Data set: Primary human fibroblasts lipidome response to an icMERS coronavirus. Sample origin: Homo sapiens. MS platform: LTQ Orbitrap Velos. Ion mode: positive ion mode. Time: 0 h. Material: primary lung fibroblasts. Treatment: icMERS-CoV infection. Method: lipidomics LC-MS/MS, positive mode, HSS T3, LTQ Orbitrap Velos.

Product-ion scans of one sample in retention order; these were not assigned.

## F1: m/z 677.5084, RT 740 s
mass: 140.103, 221.118, 362.289, 461.491, 474.469, 491.552, 516.459, 533.569, 538.402, 539.080, 564.557, 565.551, 572.797, 592.420, 602.685, 617.527, 630.563, 643.732, 645.706, 646.588, 659.389, 660.348
Rel. Int.: 33, 29, 42, 32, 206, 36, 35, 29, 1000, 38, 68, 446, 154, 48, 36, 26, 138, 119, 201, 46, 51, 29

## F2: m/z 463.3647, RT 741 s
mass: 128.954, 151.991, 169.104, 209.203, 222.076, 321.276, 376.266, 385.796, 418.305, 425.783, 460.986
Rel. Int.: 462, 214, 198, 266, 192, 315, 640, 257, 1000, 230, 271

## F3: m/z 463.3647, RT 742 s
mass: 343.271, 350.421, 351.389, 352.359, 370.825, 376.333, 378.259, 379.264, 389.382, 402.406, 403.305, 404.213, 405.481, 406.430, 407.195, 418.404, 419.374, 422.246, 427.350, 445.469, 446.348, 455.200
Rel. Int.: 45, 97, 54, 43, 66, 1000, 95, 57, 94, 48, 99, 61, 80, 69, 58, 244, 77, 43, 115, 648, 535, 311

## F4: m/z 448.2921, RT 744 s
mass: 141.122, 142.189, 308.356, 326.006, 336.272, 348.323, 364.253, 376.317, 385.279, 389.310, 390.250, 392.328, 402.196, 403.390, 412.461, 413.463, 416.454, 420.466, 430.363, 431.503, 432.303, 439.945
Rel. Int.: 32, 26, 54, 76, 42, 30, 518, 55, 40, 57, 1000, 212, 31, 42, 36, 31, 28, 204, 206, 60, 41, 105

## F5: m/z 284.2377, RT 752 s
mass: 135.044, 164.920, 222.969, 256.264, 284.238
Rel. Int.: 5, 7, 9, 91, 1000

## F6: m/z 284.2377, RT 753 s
mass: 83.099, 99.038, 112.032, 114.078, 116.111, 134.885, 149.073, 186.147, 214.023, 221.127, 222.968, 234.242, 238.280, 239.223, 242.237, 248.289, 249.295, 252.283, 266.197, 267.261, 268.101, 268.965
Rel. Int.: 73, 53, 134, 49, 48, 48, 52, 107, 57, 95, 88, 167, 67, 425, 86, 315, 155, 125, 1000, 448, 215, 44

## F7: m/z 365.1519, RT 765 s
mass: 106.900, 109.102, 123.080, 123.116, 140.144, 149.060, 197.192, 219.931, 253.177, 262.215, 284.870, 304.797, 307.263, 347.255, 365.151
Rel. Int.: 21, 46, 26, 44, 37, 65, 21, 22, 62, 27, 41, 22, 39, 31, 1000

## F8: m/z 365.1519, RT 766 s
mass: 125.047, 148.898, 181.208, 211.196, 215.221, 221.067, 239.218, 243.092, 251.256, 253.279, 269.202, 293.159, 301.339, 307.329, 308.231, 309.288, 312.366, 320.254, 329.394, 346.219, 347.266, 348.420
Rel. Int.: 39, 53, 32, 45, 62, 41, 96, 53, 60, 41, 50, 39, 72, 236, 39, 61, 32, 70, 129, 54, 1000, 36

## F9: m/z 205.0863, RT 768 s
mass: 84.995, 109.084, 133.917, 135.131, 146.954, 162.127, 164.022, 188.031
Rel. Int.: 213, 154, 43, 480, 185, 436, 1000, 508

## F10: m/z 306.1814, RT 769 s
mass: 111.026, 127.036, 137.858, 149.027, 151.172, 162.193, 163.045, 179.064, 190.010, 203.247, 204.196, 208.197, 215.139, 218.212, 222.198, 223.127, 236.097, 250.251, 287.194, 288.282, 289.302, 291.270
Rel. Int.: 59, 69, 137, 73, 94, 111, 98, 62, 71, 84, 152, 59, 82, 61, 443, 342, 76, 72, 74, 1000, 141, 294

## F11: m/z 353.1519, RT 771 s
mass: 94.996, 121.957, 136.978, 195.141, 209.135, 231.161, 239.193, 251.252, 261.234, 271.210, 279.150, 293.220, 295.270, 296.280, 297.221, 307.291, 317.314, 321.207, 323.301, 325.314, 335.302, 336.245
Rel. Int.: 65, 61, 89, 65, 123, 487, 84, 91, 74, 234, 66, 231, 219, 58, 171, 67, 142, 126, 67, 192, 1000, 209

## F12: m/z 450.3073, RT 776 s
mass: 164.083, 240.097, 289.203, 310.265, 323.094, 331.242, 352.305, 365.191, 390.180, 391.284, 392.344, 393.412, 394.371, 405.334, 406.245, 409.372, 414.400, 415.496, 432.466, 433.415, 434.153, 441.710
Rel. Int.: 41, 19, 21, 36, 18, 21, 22, 22, 31, 35, 1000, 25, 23, 39, 18, 20, 37, 24, 163, 132, 18, 20

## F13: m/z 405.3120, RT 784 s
mass: 113.021, 137.017, 151.039, 153.123, 155.142, 169.044, 170.044, 171.072, 187.169, 219.168, 237.151, 279.143, 281.027, 289.208, 292.233, 325.352, 330.266, 347.259, 348.314, 349.321, 387.264, 388.288
Rel. Int.: 12, 16, 17, 16, 55, 321, 1000, 29, 67, 25, 12, 28, 13, 13, 56, 13, 28, 32, 21, 17, 103, 42

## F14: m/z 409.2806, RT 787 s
mass: 107.148, 123.148, 148.982, 221.182, 245.254, 247.155, 253.320, 265.198, 267.236, 279.193, 310.220, 321.296, 349.354, 351.216, 352.405, 363.379, 365.350, 373.393, 377.447, 381.285, 391.393, 392.369
Rel. Int.: 55, 109, 62, 53, 67, 73, 83, 49, 74, 76, 55, 74, 222, 145, 53, 187, 103, 93, 85, 50, 1000, 162

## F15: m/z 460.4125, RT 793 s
mass: 140.024, 211.045, 280.328, 321.296, 338.913, 344.298, 347.306, 348.292, 349.393, 373.288, 375.056, 376.389, 383.331, 389.087, 397.393, 400.172, 403.430, 404.200, 415.405, 442.318, 443.325, 451.372
Rel. Int.: 104, 24, 22, 307, 34, 22, 71, 1000, 81, 20, 26, 29, 18, 20, 27, 19, 28, 175, 50, 83, 146, 24

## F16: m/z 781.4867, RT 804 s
mass: 306.307, 390.306, 392.335, 397.207, 411.390, 475.520, 515.448, 573.488, 612.468, 679.650, 694.469, 697.237, 720.349, 722.596, 737.610, 746.444, 749.298, 755.017, 763.753, 764.734, 769.746, 773.236
Rel. Int.: 185, 1000, 193, 80, 130, 198, 47, 53, 81, 295, 79, 194, 198, 416, 76, 84, 83, 152, 557, 54, 290, 162

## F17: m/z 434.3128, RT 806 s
mass: 157.130, 171.091, 185.223, 210.936, 273.191, 277.198, 295.307, 296.307, 321.247, 322.791, 332.348, 336.377, 349.018, 349.923, 374.260, 376.321, 378.375, 389.278, 402.301, 416.326, 417.244, 426.119
Rel. Int.: 97, 352, 109, 120, 141, 129, 109, 136, 240, 214, 94, 118, 151, 96, 165, 352, 123, 238, 192, 1000, 673, 354

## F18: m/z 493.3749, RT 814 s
mass: 102.124, 185.034, 226.042, 251.172, 361.251, 374.146, 377.289, 392.203, 405.986, 411.280, 430.812, 433.138, 434.194, 435.407, 436.284, 448.369, 451.425, 457.410, 461.512, 463.301, 475.276, 476.487
Rel. Int.: 462, 45, 50, 42, 53, 49, 66, 1000, 144, 75, 86, 314, 51, 218, 75, 181, 46, 80, 58, 67, 500, 93

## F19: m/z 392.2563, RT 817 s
mass: 223.083, 224.164, 289.197, 290.209, 306.254, 307.216, 308.187, 309.148, 363.292, 373.369, 374.313
Rel. Int.: 14, 17, 48, 34, 171, 604, 361, 22, 34, 12, 1000

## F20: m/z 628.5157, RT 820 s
mass: 140.096, 292.239, 377.315, 396.141, 429.520, 474.523, 489.538, 490.558, 501.556, 505.537, 507.424, 508.288, 515.487, 516.457, 517.455, 526.378, 543.283, 544.499, 545.489, 593.485, 610.494, 611.465
Rel. Int.: 36, 12, 37, 19, 16, 40, 121, 37, 15, 15, 40, 20, 51, 1000, 76, 106, 16, 34, 20, 21, 58, 313

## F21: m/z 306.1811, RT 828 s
mass: 120.073, 127.093, 153.017, 156.103, 157.035, 165.038, 183.071, 184.103, 192.221, 210.190, 221.194, 222.116, 223.081, 233.117, 236.174, 246.166, 260.296, 261.195, 278.330, 279.046, 288.335, 289.218
Rel. Int.: 88, 87, 60, 161, 80, 121, 634, 741, 65, 77, 81, 1000, 804, 92, 60, 69, 161, 62, 94, 76, 524, 110

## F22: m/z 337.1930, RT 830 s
mass: 123.072, 164.989, 167.135, 177.091, 179.107, 181.114, 191.165, 193.144, 209.096, 219.241, 221.156, 231.166, 235.213, 263.237, 277.263, 279.212, 281.140, 291.240, 296.158, 301.272, 309.263, 319.300
Rel. Int.: 65, 45, 56, 82, 59, 49, 108, 81, 61, 43, 41, 50, 42, 43, 113, 42, 278, 42, 49, 250, 95, 1000

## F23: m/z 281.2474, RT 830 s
mass: 95.085, 97.101, 105.034, 107.085, 109.101, 111.117, 121.101, 123.117, 133.101, 135.116, 137.132, 147.117, 149.132, 151.147, 161.132, 225.068, 235.241, 239.237, 245.227, 263.200, 263.238, 281.245
Rel. Int.: 533, 256, 162, 172, 460, 179, 227, 527, 171, 220, 279, 191, 219, 132, 186, 352, 161, 129, 215, 144, 406, 1000

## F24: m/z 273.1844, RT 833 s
mass: 93.045, 107.006, 121.046, 125.027, 147.095, 149.119, 161.172, 179.172, 189.163, 198.132, 199.226, 200.192, 203.176, 215.148, 217.179, 227.116, 231.211, 241.085, 242.939, 245.201, 255.184, 259.246
Rel. Int.: 21, 22, 16, 27, 46, 162, 69, 25, 101, 25, 78, 56, 56, 70, 104, 13, 114, 46, 22, 116, 1000, 38

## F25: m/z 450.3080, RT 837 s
mass: 123.850, 225.122, 227.270, 261.184, 298.094, 336.262, 338.285, 374.335, 376.448, 387.158, 389.447, 390.349, 391.421, 392.380, 393.779, 397.049, 405.406, 431.423, 432.441, 433.456, 442.387
Rel. Int.: 12, 11, 10, 15, 10, 14, 13, 13, 15, 58, 16, 17, 132, 1000, 47, 22, 25, 39, 143, 72, 11

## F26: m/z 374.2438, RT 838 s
mass: 99.005, 167.142, 189.185, 191.207, 216.022, 220.862, 232.208, 236.071, 262.198, 289.264, 290.146, 297.246, 304.269, 310.294, 311.365, 313.104, 314.264, 329.302, 339.383, 342.269, 357.358, 358.237
Rel. Int.: 137, 88, 118, 150, 217, 161, 108, 79, 103, 94, 526, 120, 87, 198, 331, 243, 198, 454, 108, 396, 1000, 128

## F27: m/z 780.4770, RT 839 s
mass: 286.302, 289.343, 303.294, 371.269, 391.294, 421.423, 455.396, 469.950, 479.389, 532.301, 557.277, 613.390, 616.288, 700.632, 704.711, 719.986, 721.857, 725.319, 737.352, 739.369, 762.352, 763.539
Rel. Int.: 126, 124, 194, 248, 150, 139, 149, 292, 422, 486, 174, 106, 154, 519, 226, 172, 425, 193, 244, 240, 1000, 793

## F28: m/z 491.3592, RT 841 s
mass: 233.158, 241.203, 328.345, 371.253, 378.329, 379.360, 389.362, 390.374, 392.281, 404.496, 413.339, 419.429, 429.302, 431.453, 433.455, 446.415, 447.246, 463.523, 468.298, 473.527, 474.511, 475.475
Rel. Int.: 78, 36, 68, 128, 35, 75, 169, 452, 1000, 37, 47, 40, 139, 143, 54, 36, 89, 42, 38, 396, 310, 37

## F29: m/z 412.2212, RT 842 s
mass: 257.090, 298.080, 313.152, 328.163, 355.151, 356.158, 369.215, 412.221
Rel. Int.: 41, 10, 198, 23, 1000, 763, 43, 737

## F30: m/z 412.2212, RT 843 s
mass: 313.099, 349.239, 354.283, 355.156, 356.159, 357.187, 369.200, 393.306, 394.386, 395.358, 403.309
Rel. Int.: 75, 12, 16, 352, 1000, 27, 137, 14, 44, 33, 26

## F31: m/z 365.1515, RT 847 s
mass: 149.046, 203.054, 211.193, 223.159, 235.129, 237.104, 243.220, 245.277, 247.134, 249.149, 291.292, 302.266, 305.258, 306.199, 307.233, 319.286, 323.112, 333.286, 335.398, 337.322, 347.360, 348.379
Rel. Int.: 122, 64, 42, 61, 49, 52, 96, 65, 84, 132, 74, 47, 479, 49, 250, 66, 118, 63, 77, 83, 1000, 130

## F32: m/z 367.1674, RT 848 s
mass: 149.164, 163.177, 185.110, 201.126, 207.133, 209.138, 239.210, 245.186, 249.116, 269.283, 293.276, 307.353, 309.125, 311.312, 321.378, 322.282, 323.379, 325.293, 331.355, 340.155, 349.336, 350.416
Rel. Int.: 51, 35, 36, 39, 41, 52, 83, 88, 38, 32, 60, 120, 544, 56, 138, 38, 40, 37, 113, 112, 1000, 125

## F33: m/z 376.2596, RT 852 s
mass: 162.985, 168.143, 182.137, 218.104, 247.069, 270.322, 271.287, 292.294, 293.361, 298.687, 302.315, 303.232, 306.266, 313.248, 316.340, 320.317, 327.347, 330.384, 331.336, 332.241, 358.260, 359.276
Rel. Int.: 31, 20, 22, 20, 38, 29, 41, 34, 50, 16, 51, 20, 27, 22, 53, 21, 25, 30, 62, 27, 1000, 116

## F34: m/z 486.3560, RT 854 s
mass: 116.998, 295.196, 316.153, 334.808, 343.234, 344.195, 368.265, 384.443, 392.937, 393.914, 398.671, 399.304, 401.115, 412.399, 415.469, 423.090, 426.190, 428.277, 441.344, 454.466, 468.368, 469.343
Rel. Int.: 31, 33, 36, 43, 42, 50, 38, 71, 88, 116, 71, 1000, 35, 38, 28, 82, 48, 50, 53, 31, 232, 447

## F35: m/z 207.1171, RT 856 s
mass: 83.098, 91.100, 95.049, 115.102, 123.156, 129.108, 135.046, 137.079, 147.107, 151.172, 165.170, 166.035, 189.138
Rel. Int.: 56, 611, 78, 32, 185, 1000, 109, 55, 36, 84, 125, 111, 573

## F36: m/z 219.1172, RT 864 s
mass: 91.025, 119.151, 135.107, 137.062, 141.063, 141.845, 163.174, 173.194, 174.075, 178.062, 191.132, 201.205
Rel. Int.: 1000, 21, 150, 85, 880, 55, 108, 29, 59, 300, 119, 812

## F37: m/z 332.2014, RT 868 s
mass: 124.029, 125.104, 149.105, 162.931, 165.081, 193.141, 219.096, 227.124, 230.189, 248.136, 254.068, 255.086, 274.194, 276.252, 281.247, 288.252, 290.239, 296.224, 297.209, 303.255, 314.314, 315.210
Rel. Int.: 72, 81, 110, 79, 75, 101, 384, 91, 68, 88, 68, 68, 87, 103, 152, 144, 247, 81, 197, 93, 1000, 534

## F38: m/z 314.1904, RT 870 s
mass: 91.054, 128.954, 149.060, 181.102, 183.131, 255.890, 272.150, 273.901, 296.295
Rel. Int.: 128, 131, 237, 106, 77, 1000, 99, 142, 667

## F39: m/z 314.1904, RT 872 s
mass: 140.990, 149.076, 150.119, 163.117, 167.122, 176.207, 190.092, 219.135, 244.119, 269.294, 279.118, 282.201, 286.354, 296.319, 297.215, 297.970
Rel. Int.: 18, 10, 23, 18, 18, 13, 11, 420, 18, 19, 52, 17, 16, 530, 1000, 33

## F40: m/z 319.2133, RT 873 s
mass: 123.085, 135.107, 137.053, 149.096, 151.094, 165.113, 179.105, 197.106, 202.922, 205.190, 207.033, 217.218, 219.119, 221.216, 245.272, 259.186, 261.234, 263.119, 289.239, 291.321, 301.235, 302.174
Rel. Int.: 23, 37, 309, 93, 38, 49, 120, 659, 22, 17, 230, 21, 31, 20, 48, 46, 61, 1000, 22, 28, 556, 22

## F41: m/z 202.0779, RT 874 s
mass: 142.159, 146.154, 184.206, 202.078
Rel. Int.: 149, 7, 11, 1000

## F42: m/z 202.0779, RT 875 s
mass: 125.123, 142.113, 156.156, 174.156, 177.083, 184.213, 185.152
Rel. Int.: 88, 491, 98, 53, 148, 1000, 408

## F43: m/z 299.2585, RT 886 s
mass: 91.868, 142.099, 167.081, 181.139, 182.141, 183.109, 194.175, 199.134, 206.158, 207.125, 219.084, 220.068, 221.093, 227.230, 239.108, 243.207, 253.139, 257.129, 263.292, 271.302, 281.254, 282.174
Rel. Int.: 59, 37, 43, 47, 159, 109, 37, 50, 55, 77, 122, 772, 1000, 36, 134, 35, 75, 40, 87, 119, 304, 40

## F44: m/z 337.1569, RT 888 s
mass: 123.013, 125.069, 135.102, 137.126, 149.132, 189.204, 195.171, 197.165, 207.206, 209.235, 227.242, 249.266, 275.313, 277.290, 279.196, 281.143, 291.278, 292.314, 301.337, 309.355, 319.333, 320.285
Rel. Int.: 65, 30, 52, 45, 97, 33, 34, 44, 38, 77, 29, 60, 26, 46, 115, 566, 50, 111, 218, 79, 1000, 46

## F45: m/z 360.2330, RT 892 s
mass: 109.084, 188.125, 215.174, 217.178, 254.262, 265.331, 269.296, 274.304, 275.191, 283.229, 286.220, 291.305, 297.198, 302.302, 304.147, 314.313, 316.335, 325.355, 330.370, 341.152, 342.331, 343.225
Rel. Int.: 158, 159, 248, 203, 165, 129, 202, 188, 250, 145, 185, 149, 179, 622, 284, 341, 133, 143, 283, 267, 1000, 377

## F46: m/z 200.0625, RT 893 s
mass: 199.055, 199.112, 200.006, 200.023, 200.031, 200.062, 200.101, 200.126, 200.161, 200.202, 200.237
Rel. Int.: 28, 8, 7, 8, 6, 1000, 9, 7, 6, 61, 30

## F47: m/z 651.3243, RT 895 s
mass: 278.198, 329.285, 337.190, 353.370, 421.514, 438.888, 441.280, 443.396, 501.599, 529.252, 538.511, 549.435, 551.386, 566.480, 593.464, 595.352, 606.265, 607.034, 616.609, 633.458, 634.499, 642.450
Rel. Int.: 130, 438, 430, 117, 186, 186, 206, 127, 117, 189, 277, 116, 193, 246, 836, 226, 269, 336, 227, 1000, 736, 306

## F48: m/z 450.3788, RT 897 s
mass: 145.049, 217.045, 289.233, 361.274, 432.161, 433.392
Rel. Int.: 158, 67, 204, 62, 58, 1000

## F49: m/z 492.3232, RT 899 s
mass: 107.975, 128.954, 164.919, 205.032, 208.801, 269.185, 287.146, 355.946, 361.155, 362.159, 363.168, 364.175, 379.018, 390.288, 417.219, 418.222, 474.276
Rel. Int.: 45, 59, 48, 42, 45, 61, 45, 40, 168, 474, 51, 73, 43, 42, 186, 1000, 86

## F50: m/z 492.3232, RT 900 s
mass: 225.156, 393.243, 407.203, 417.689, 418.363, 419.395, 426.400, 429.355, 433.325, 434.302, 435.411, 436.397, 446.536, 447.267, 448.120, 457.453, 460.316, 474.400, 475.372, 476.120, 483.376, 484.005
Rel. Int.: 38, 18, 32, 41, 121, 89, 20, 17, 24, 32, 50, 132, 21, 66, 23, 31, 30, 1000, 802, 28, 67, 173

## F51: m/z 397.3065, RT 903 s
mass: 149.024, 208.137, 209.160, 235.297, 253.230, 265.201, 267.256, 271.186, 275.258, 295.366, 297.215, 323.334, 337.335, 339.307, 341.175, 351.375, 354.864, 361.300, 365.354, 379.327, 380.327, 389.224
Rel. Int.: 130, 164, 65, 56, 92, 46, 46, 238, 146, 47, 66, 76, 178, 77, 48, 87, 77, 48, 75, 1000, 208, 55

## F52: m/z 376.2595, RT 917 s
mass: 138.078, 178.882, 195.247, 219.258, 221.209, 233.259, 255.237, 266.218, 271.214, 276.117, 282.347, 285.259, 289.212, 292.307, 293.289, 302.250, 316.248, 318.256, 331.374, 341.135, 357.434, 359.429
Rel. Int.: 223, 239, 303, 418, 352, 192, 335, 228, 197, 399, 324, 193, 233, 852, 452, 474, 228, 246, 270, 322, 182, 1000

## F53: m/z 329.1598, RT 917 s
mass: 97.953, 98.984, 118.114, 122.934, 128.953, 149.060, 156.874, 166.948, 174.993, 176.988, 187.112, 191.018, 203.109, 209.096, 226.885, 245.116, 268.264, 269.190, 285.067, 311.202
Rel. Int.: 52, 920, 46, 57, 69, 86, 39, 42, 96, 73, 274, 44, 50, 332, 178, 133, 1000, 97, 42, 56

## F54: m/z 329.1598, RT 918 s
mass: 156.989, 175.027, 187.236, 209.136, 213.018, 217.088, 227.206, 245.122, 246.036, 247.054, 251.071, 252.038, 252.986, 255.033, 259.178, 268.274, 269.236, 271.235, 273.100, 284.255, 311.251, 312.286
Rel. Int.: 32, 57, 51, 143, 314, 250, 40, 39, 25, 30, 217, 27, 397, 32, 132, 366, 440, 49, 1000, 34, 243, 45

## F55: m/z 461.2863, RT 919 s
mass: 223.105, 306.347, 321.392, 335.305, 339.151, 343.249, 347.267, 348.357, 349.309, 374.262, 379.416, 388.944, 401.304, 403.347, 405.317, 415.371, 417.173, 419.438, 425.355, 429.198, 443.333, 444.832
Rel. Int.: 67, 68, 215, 66, 74, 78, 101, 1000, 480, 69, 69, 59, 82, 173, 130, 100, 92, 53, 79, 61, 633, 175

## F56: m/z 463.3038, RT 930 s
mass: 180.989, 284.219, 319.267, 347.340, 348.095, 350.369, 370.877, 376.090, 377.007, 378.816, 383.397, 389.379, 403.424, 405.254, 418.665, 427.189, 428.459, 431.328, 445.282, 446.165, 454.247, 455.086
Rel. Int.: 35, 34, 41, 31, 29, 27, 54, 107, 31, 34, 87, 39, 130, 1000, 27, 31, 36, 36, 394, 534, 53, 841

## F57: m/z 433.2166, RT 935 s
mass: 98.984, 103.034, 105.033, 115.054, 115.144, 131.151, 136.106, 175.175, 191.086, 193.101, 208.953, 210.951, 237.267, 310.114, 388.283
Rel. Int.: 150, 10, 230, 64, 10, 11, 12, 12, 12, 1000, 25, 50, 13, 10, 34

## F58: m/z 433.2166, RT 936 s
mass: 104.946, 191.074, 193.095, 207.148, 209.117, 211.063, 274.997, 309.178, 311.218, 313.240, 319.253, 321.085, 323.050, 348.214, 359.333, 373.297, 387.372, 388.346, 397.268, 415.276, 416.403, 425.094
Rel. Int.: 475, 27, 131, 37, 44, 24, 36, 453, 34, 154, 40, 94, 61, 32, 32, 44, 43, 86, 49, 1000, 74, 143

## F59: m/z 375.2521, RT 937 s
mass: 217.084, 229.140, 251.268, 253.263, 255.243, 259.171, 274.243, 275.219, 291.240, 292.127, 293.312, 301.242, 315.201, 317.311, 318.255, 319.300, 331.326, 332.331, 333.303, 339.271, 357.341, 359.136
Rel. Int.: 49, 34, 34, 42, 43, 275, 542, 66, 1000, 138, 43, 50, 38, 98, 192, 73, 70, 30, 58, 33, 234, 52

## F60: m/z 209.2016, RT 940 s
mass: 87.066, 95.100, 98.971, 100.093, 109.060, 115.039, 121.143, 125.146, 133.035, 135.001, 139.152, 149.072, 149.976, 151.115, 153.173, 167.179, 173.180, 182.202, 191.161
Rel. Int.: 38, 26, 35, 69, 29, 30, 30, 98, 32, 57, 38, 124, 76, 150, 54, 14, 31, 48, 1000

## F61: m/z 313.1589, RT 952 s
mass: 91.057, 149.076, 158.158, 191.205, 193.152, 217.108, 217.838, 235.100, 245.221, 253.261, 256.231, 257.166, 267.324, 277.342, 279.333, 295.200, 296.080
Rel. Int.: 197, 48, 15, 28, 16, 718, 17, 214, 11, 28, 13, 52, 15, 12, 14, 1000, 21

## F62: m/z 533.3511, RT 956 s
mass: 149.194, 163.145, 235.182, 292.286, 347.430, 348.356, 358.339, 413.470, 439.396, 445.501, 446.823, 453.360, 473.312, 475.411, 477.450, 488.928, 490.237, 491.162, 515.386, 516.622, 522.237, 524.918
Rel. Int.: 111, 145, 113, 165, 109, 177, 102, 205, 159, 245, 144, 124, 536, 343, 226, 148, 151, 169, 1000, 178, 402, 829

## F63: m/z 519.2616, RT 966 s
mass: 167.110, 195.016, 245.072, 303.214, 313.064, 317.164, 328.342, 351.220, 377.319, 421.424, 434.105, 437.148, 441.514, 459.456, 461.326, 470.376, 473.404, 474.552, 475.383, 483.314, 501.480, 502.393
Rel. Int.: 171, 95, 124, 112, 97, 99, 118, 136, 106, 209, 117, 95, 99, 444, 227, 165, 117, 223, 244, 121, 1000, 172
